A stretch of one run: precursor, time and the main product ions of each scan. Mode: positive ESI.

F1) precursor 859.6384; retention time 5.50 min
ProductMz | Abundance
301.1424 | 21
413.2650 | 1000
469.3645 | 149
599.4937 | 24
623.5151 | 54
799.5083 | 20
801.5164 | 25
859.6381 | 498

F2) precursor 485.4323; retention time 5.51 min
ProductMz | Abundance
59.0638 | 222
138.0906 | 18
319.1909 | 14
450.4424 | 97
467.3485 | 193
467.3606 | 98
468.3625 | 99
485.4279 | 1000

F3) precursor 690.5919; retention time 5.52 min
ProductMz | Abundance
124.9995 | 30
184.0732 | 1000
185.0762 | 227
672.5474 | 61

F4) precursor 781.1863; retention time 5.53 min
ProductMz | Abundance
124.9996 | 30
184.0732 | 1000
185.0762 | 233
640.5048 | 43
779.0741 | 58
781.1979 | 491

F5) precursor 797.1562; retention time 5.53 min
ProductMz | Abundance
184.0731 | 152
185.0737 | 34
339.2879 | 63
459.2379 | 66
602.5142 | 58
602.5588 | 81
614.4762 | 82
625.5167 | 884
737.4828 | 46
738.4792 | 176
762.5836 | 75
781.5413 | 54
781.5698 | 38
797.1572 | 1000

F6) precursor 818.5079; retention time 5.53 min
ProductMz | Abundance
59.0629 | 56
162.9548 | 6
184.0734 | 33
471.2303 | 6
601.5145 | 7
602.5012 | 9
635.4706 | 8
642.5280 | 9
759.4361 | 111
760.5790 | 24
760.6135 | 6
801.5148 | 17
815.9046 | 7
818.5132 | 1000

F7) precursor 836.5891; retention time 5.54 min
ProductMz | Abundance
184.0739 | 110
339.2904 | 41
643.5225 | 45
651.5311 | 125
778.5400 | 1000
836.5872 | 547

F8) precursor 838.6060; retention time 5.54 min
ProductMz | Abundance
184.0732 | 107
780.5538 | 1000
838.6028 | 251

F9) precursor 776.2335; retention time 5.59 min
ProductMz | Abundance
184.0726 | 118
281.0521 | 130
341.0179 | 115
355.0697 | 317
371.1015 | 331
429.0895 | 164
445.1207 | 186
503.1074 | 112
571.4745 | 55
593.4525 | 629
717.4451 | 703
730.5364 | 127
741.1954 | 133
776.2321 | 1000

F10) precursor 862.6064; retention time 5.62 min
ProductMz | Abundance
184.0729 | 100
804.5526 | 1000
862.6066 | 189

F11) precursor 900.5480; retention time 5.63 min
ProductMz | Abundance
184.0716 | 7
577.5175 | 12
601.5152 | 77
603.5375 | 30
627.5342 | 17
640.5367 | 7
695.5082 | 10
717.4850 | 132
755.5574 | 8
804.5618 | 12
841.4776 | 101
883.5896 | 9
883.7618 | 12
900.5522 | 1000

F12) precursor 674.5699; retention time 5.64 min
ProductMz | Abundance
253.1927 | 104
271.2058 | 93
307.2398 | 65
309.2228 | 67
313.2748 | 321
335.2380 | 159
353.2478 | 785
371.2586 | 1000
389.2692 | 941
614.1745 | 61
616.1886 | 77
639.4991 | 303
657.5543 | 67
674.5651 | 707

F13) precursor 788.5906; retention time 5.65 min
ProductMz | Abundance
184.0735 | 149
647.5012 | 100
730.5388 | 1000
788.5919 | 311

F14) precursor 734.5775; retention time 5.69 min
ProductMz | Abundance
184.0730 | 72
264.2678 | 25
282.2797 | 71
300.2884 | 29
536.5029 | 92
554.5105 | 545
572.5234 | 994
716.5673 | 21
734.5686 | 1000

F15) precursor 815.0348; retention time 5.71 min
ProductMz | Abundance
184.0732 | 254
185.0764 | 21
674.5130 | 30
756.5519 | 586
757.5577 | 1000
758.5646 | 33
780.5503 | 22
781.5555 | 39
782.5753 | 25
802.5378 | 34
803.5332 | 21

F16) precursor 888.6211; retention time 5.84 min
ProductMz | Abundance
184.0728 | 96
341.3051 | 26
627.5302 | 79
628.5375 | 443
830.5689 | 1000

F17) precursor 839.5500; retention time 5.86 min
ProductMz | Abundance
184.0732 | 110
652.5387 | 128
653.5440 | 113
654.5442 | 455
756.5562 | 100
780.5563 | 72
781.5577 | 1000
839.5590 | 691

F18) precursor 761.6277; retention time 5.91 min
ProductMz | Abundance
184.0731 | 122
621.4857 | 1000
703.5735 | 326

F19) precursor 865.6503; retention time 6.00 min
ProductMz | Abundance
184.0736 | 113
782.5706 | 57
806.5659 | 84
807.5750 | 1000

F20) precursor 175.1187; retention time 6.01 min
ProductMz | Abundance
60.0584 | 108
70.0675 | 532
71.0515 | 14
72.0832 | 13
112.0870 | 24
116.0720 | 156
130.0983 | 126
157.1087 | 30
158.0919 | 115
175.1191 | 1000

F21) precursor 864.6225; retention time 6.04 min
ProductMz | Abundance
184.0738 | 101
806.5709 | 1000
864.6245 | 174

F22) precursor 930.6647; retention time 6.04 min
ProductMz | Abundance
184.0750 | 89
627.5271 | 33
653.5564 | 98
756.5544 | 1000
806.5602 | 22
913.5835 | 24
930.6667 | 909

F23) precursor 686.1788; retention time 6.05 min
ProductMz | Abundance
149.0214 | 55
184.0718 | 67
207.0218 | 65
223.0625 | 92
266.9914 | 48
281.0506 | 275
297.0806 | 93
341.0063 | 115
355.0720 | 792
371.1064 | 456
391.2755 | 155
429.0830 | 65
545.4436 | 90
686.1835 | 1000

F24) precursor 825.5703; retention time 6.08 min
ProductMz | Abundance
184.0717 | 102
367.1841 | 95
478.3340 | 1000
479.3310 | 110
550.3286 | 872
551.3282 | 161
623.4960 | 155
623.5226 | 105
624.5266 | 70
697.4163 | 308
697.9131 | 97
712.2783 | 72
785.4559 | 340
809.5803 | 76

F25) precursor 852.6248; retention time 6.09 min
ProductMz | Abundance
281.0512 | 359
341.0162 | 369
355.0696 | 1000
356.0706 | 681
357.0698 | 849
371.1010 | 519
372.1034 | 434
373.0975 | 576
429.0839 | 277
431.0860 | 371
445.1176 | 304
446.1234 | 296
447.1185 | 432
817.2131 | 416

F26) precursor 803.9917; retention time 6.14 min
ProductMz | Abundance
125.0002 | 21
146.9816 | 20
184.0728 | 1000
185.0771 | 88
489.2440 | 27
599.4934 | 54
603.5321 | 25
621.4865 | 201
745.4739 | 201
782.5688 | 688
783.5737 | 1000
784.5764 | 436

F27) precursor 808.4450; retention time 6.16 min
ProductMz | Abundance
86.0977 | 23
125.0002 | 59
184.0731 | 1000
185.0759 | 486
186.0779 | 226
805.9980 | 129

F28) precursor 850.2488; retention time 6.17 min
ProductMz | Abundance
223.0637 | 30
266.9981 | 41
281.0522 | 96
297.0823 | 32
341.0181 | 105
355.0705 | 398
371.1017 | 287
429.0897 | 146
445.1201 | 170
503.1081 | 47
519.1421 | 35
665.5516 | 41
815.2138 | 150
850.2527 | 1000

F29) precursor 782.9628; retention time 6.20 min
ProductMz | Abundance
86.0986 | 54
125.0011 | 125
166.0641 | 25
184.0739 | 1000
184.8580 | 61
184.9635 | 44
185.0743 | 125
185.1700 | 20
478.3301 | 21
496.3412 | 64
526.3291 | 29
780.0774 | 144

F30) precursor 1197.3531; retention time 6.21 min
ProductMz | Abundance
184.0737 | 156
745.4783 | 116
780.5567 | 220
782.5729 | 1000
783.5745 | 504
804.5471 | 576
805.5568 | 138
806.5765 | 288
807.5862 | 211
829.5524 | 192
830.5396 | 157
832.6063 | 153
854.5710 | 257
1197.3414 | 514

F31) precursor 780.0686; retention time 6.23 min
ProductMz | Abundance
184.0735 | 507
185.0762 | 51
575.5079 | 31
597.4911 | 86
721.4771 | 143
758.5665 | 616
759.5743 | 1000
760.5773 | 512
761.5818 | 25

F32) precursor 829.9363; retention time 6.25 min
ProductMz | Abundance
184.0705 | 865
630.5602 | 119
646.4788 | 72
770.4796 | 79
771.5142 | 341
783.5707 | 1000
784.6004 | 79

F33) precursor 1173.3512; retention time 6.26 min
ProductMz | Abundance
184.0740 | 80
758.5762 | 192
759.5687 | 100
780.5444 | 26
780.5652 | 42
782.5715 | 1000
783.5741 | 314
804.5377 | 29
804.5775 | 26
805.5385 | 48
805.5671 | 34
806.5648 | 188
807.5756 | 27
1173.3362 | 110

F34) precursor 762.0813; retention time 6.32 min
ProductMz | Abundance
125.0005 | 33
184.0733 | 1000
185.0759 | 461
186.0777 | 378
187.0810 | 85
621.4854 | 118
719.4576 | 48

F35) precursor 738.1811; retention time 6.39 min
ProductMz | Abundance
120.9683 | 37
164.0078 | 173
239.2375 | 39
439.2277 | 35
575.5034 | 907
575.5296 | 97
597.4862 | 1000
597.5096 | 184
599.4750 | 61
599.5045 | 51
623.5019 | 209
695.4290 | 172
695.4559 | 247
695.4765 | 198

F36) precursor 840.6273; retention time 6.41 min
ProductMz | Abundance
184.0727 | 104
655.5645 | 492
782.5676 | 1000

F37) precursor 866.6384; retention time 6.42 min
ProductMz | Abundance
184.0732 | 110
783.5735 | 41
808.5842 | 1000
866.6390 | 223

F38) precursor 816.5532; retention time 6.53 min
ProductMz | Abundance
184.0740 | 53
675.5353 | 1000
758.5682 | 108
816.5616 | 978

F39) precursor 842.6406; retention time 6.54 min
ProductMz | Abundance
184.0735 | 105
784.5858 | 1000
842.6364 | 242

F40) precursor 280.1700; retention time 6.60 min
ProductMz | Abundance
121.0291 | 46
122.0312 | 38
149.0235 | 916
150.0268 | 1000
205.0866 | 55
206.0901 | 154

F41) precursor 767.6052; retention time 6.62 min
ProductMz | Abundance
184.0735 | 21
339.2902 | 44
340.2938 | 42
341.3054 | 31
342.3096 | 29
625.5197 | 163
626.5217 | 1000

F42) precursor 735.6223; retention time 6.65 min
ProductMz | Abundance
86.0973 | 37
124.9997 | 85
184.0729 | 1000
185.0754 | 447
479.3336 | 26
496.3409 | 26
497.3425 | 41
552.5048 | 22
733.2313 | 109

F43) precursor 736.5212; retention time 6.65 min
ProductMz | Abundance
124.9995 | 42
184.0731 | 1000
185.0762 | 469
186.0779 | 225
734.2318 | 71

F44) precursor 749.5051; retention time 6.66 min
ProductMz | Abundance
184.0746 | 22
266.2856 | 38
279.2674 | 41
280.2747 | 29
364.2624 | 401
365.2651 | 238
385.2755 | 699
386.2770 | 1000
508.2740 | 24
509.2932 | 74
608.5113 | 378
609.5247 | 25
731.5228 | 44
747.1223 | 22

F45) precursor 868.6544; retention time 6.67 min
ProductMz | Abundance
184.0736 | 97
683.6012 | 25
785.5911 | 108
810.5963 | 1000
868.6520 | 274

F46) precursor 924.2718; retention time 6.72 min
ProductMz | Abundance
223.0639 | 24
266.9996 | 39
281.0526 | 78
297.0847 | 21
341.0193 | 109
355.0722 | 313
371.1027 | 288
429.0909 | 240
445.1218 | 182
503.1104 | 37
519.1417 | 39
651.1467 | 16
889.2328 | 163
924.2729 | 1000

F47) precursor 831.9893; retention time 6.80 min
ProductMz | Abundance
146.9807 | 35
184.0724 | 453
185.0763 | 33
627.5355 | 73
649.5149 | 917
773.5068 | 1000
786.6114 | 26
810.6016 | 672
811.6047 | 913
812.6036 | 383
829.9139 | 27

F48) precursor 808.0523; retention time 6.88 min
ProductMz | Abundance
146.9827 | 28
184.0731 | 899
185.0768 | 72
603.5370 | 87
625.5182 | 362
652.5352 | 29
653.5363 | 62
749.5103 | 453
786.5997 | 544
787.6013 | 1000
788.6046 | 426
806.0097 | 31

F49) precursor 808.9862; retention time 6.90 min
ProductMz | Abundance
146.9804 | 48
184.0726 | 1000
185.0767 | 51
603.5360 | 83
604.5427 | 54
625.5144 | 278
626.5183 | 238
749.5104 | 308
750.5123 | 339
773.5106 | 31
786.6016 | 177
787.5984 | 51
788.6173 | 35
789.6096 | 42

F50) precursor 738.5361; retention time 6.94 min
ProductMz | Abundance
203.1807 | 11
269.2256 | 12
280.2975 | 17
293.2898 | 10
361.2743 | 310
378.2759 | 180
452.3112 | 7
484.2841 | 28
597.4734 | 10
597.5210 | 110
623.5115 | 8
720.5554 | 13
738.5429 | 1000

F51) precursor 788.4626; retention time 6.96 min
ProductMz | Abundance
125.0000 | 49
184.0730 | 1000
185.0761 | 497
186.0779 | 229
786.0895 | 113

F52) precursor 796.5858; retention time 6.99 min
ProductMz | Abundance
170.0570 | 18
184.0728 | 72
341.3062 | 36
627.5351 | 384
653.5505 | 16
654.5503 | 25
655.5563 | 183
796.5931 | 1000

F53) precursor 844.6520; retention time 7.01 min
ProductMz | Abundance
184.0731 | 118
786.6020 | 1000
844.6525 | 218

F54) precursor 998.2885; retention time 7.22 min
ProductMz | Abundance
223.0637 | 23
266.9994 | 40
281.0520 | 101
297.0831 | 23
341.0190 | 112
355.0714 | 297
371.1026 | 316
415.0349 | 19
429.0900 | 246
445.1217 | 215
503.1088 | 131
519.1386 | 45
963.2521 | 196
998.2896 | 1000

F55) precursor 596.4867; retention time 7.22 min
ProductMz | Abundance
249.1860 | 56
297.2413 | 35
299.2578 | 113
311.2556 | 473
323.2204 | 705
325.2734 | 430
337.2733 | 125
339.2904 | 45
533.4581 | 96
561.4859 | 1000
579.4626 | 635

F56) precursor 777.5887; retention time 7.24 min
ProductMz | Abundance
294.3142 | 39
295.3202 | 29
307.3019 | 42
385.2740 | 838
386.2773 | 1000
389.3094 | 35
392.2928 | 527
393.2971 | 448
508.2719 | 29
509.2844 | 80
629.5506 | 34
636.5422 | 485
637.5577 | 69
759.5615 | 56

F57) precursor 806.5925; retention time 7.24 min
ProductMz | Abundance
184.0730 | 1000
665.5500 | 542

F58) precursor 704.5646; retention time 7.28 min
ProductMz | Abundance
88.1145 | 20
184.0742 | 106
185.0753 | 16
340.2906 | 18
563.5383 | 612
704.5620 | 1000

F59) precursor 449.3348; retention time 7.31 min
ProductMz | Abundance
59.0631 | 322
449.3413 | 1000

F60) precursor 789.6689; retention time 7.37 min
ProductMz | Abundance
86.0984 | 36
125.0014 | 95
184.0742 | 1000
184.9628 | 33
185.0766 | 418
524.3729 | 29
525.3746 | 46
606.5578 | 26
787.1043 | 180

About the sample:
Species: Mus musculus
Sample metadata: genotype: knockout; medium: high fat diet for 10 weeks; method: QTOF positive mode; material: liver
Study: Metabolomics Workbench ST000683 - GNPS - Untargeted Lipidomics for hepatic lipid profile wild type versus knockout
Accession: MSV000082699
